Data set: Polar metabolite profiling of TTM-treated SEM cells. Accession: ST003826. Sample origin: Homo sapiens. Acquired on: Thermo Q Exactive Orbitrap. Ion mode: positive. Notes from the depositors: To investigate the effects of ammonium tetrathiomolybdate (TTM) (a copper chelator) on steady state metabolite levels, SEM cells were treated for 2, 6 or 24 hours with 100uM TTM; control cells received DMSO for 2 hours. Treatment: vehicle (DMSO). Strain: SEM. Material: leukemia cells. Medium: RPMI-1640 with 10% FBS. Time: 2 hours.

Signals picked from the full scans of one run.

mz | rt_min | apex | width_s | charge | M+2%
516.155 | 9.57 | 4.7e5 | 16 | - | -
156.042 | 9.57 | 4.7e5 | 25 | - | -
538.136 | 9.57 | 4.7e5 | 11 | - | -
164.085 | 9.57 | 3.1e5 | 35 | - | -
284.033 | 9.57 | 2.9e5 | 16 | - | -
530.173 | 9.57 | 2.3e5 | 15 | - | -
247.141 | 9.57 | 2.2e5 | 17 | - | -
80.050 | 9.57 | 1.6e5 | 10 | - | -
117.139 | 9.57 | 1.6e5 | 39 | - | -
110.057 | 9.58 | 4.2e5 | 15 | - | -
298.097 | 9.58 | 3.3e5 | 21 | - | -
164.081 | 9.58 | 2.7e5 | 24 | - | -
277.056 | 9.58 | 2.4e5 | 9 | - | -
353.125 | 9.58 | 2.0e5 | 9 | - | -
449.339 | 9.58 | 1.9e5 | 52 | - | -
272.144 | 9.58 | 1.8e5 | 65 | - | -
294.055 | 9.58 | 1.7e5 | 65 | - | -
160.181 | 9.58 | 1.6e5 | 107 | - | -
86.097 | 9.60 | 2.6e5 | 37 | - | -
389.121 | 9.60 | 2.6e5 | 37 | - | -
236.113 | 9.60 | 2.2e5 | 26 | - | -
339.109 | 9.62 | 5.3e5 | 15 | - | -
263.055 | 9.62 | 4.3e5 | 21 | - | -
173.056 | 9.62 | 1.7e5 | 76 | - | -
341.028 | 9.62 | 1.5e5 | 13 | - | -
237.170 | 9.64 | 2.1e5 | 74 | - | -
214.100 | 9.64 | 1.8e5 | 21 | - | -
114.111 | 9.64 | 1.7e5 | 7 | - | -
345.106 | 9.64 | 1.5e5 | 10 | - | -
73.076 | 9.64 | 1.4e5 | 7 | - | -
234.109 | 9.64 | 1.3e5 | 6 | - | -
207.098 | 9.64 | 9.8e4 | 9 | - | -
530.056 | 9.66 | 2.4e5 | 18 | - | -
223.101 | 9.66 | 2.3e5 | 56 | - | -
253.112 | 9.66 | 2.3e5 | 26 | - | -
226.071 | 9.66 | 1.8e5 | 6 | - | -
170.118 | 9.66 | 1.5e5 | 23 | - | -
529.049 | 9.66 | 1.5e5 | 10 | - | -
710.119 | 9.68 | 8.1e5 | 15 | 1 | -
128.144 | 9.68 | 1.9e5 | 7 | - | -
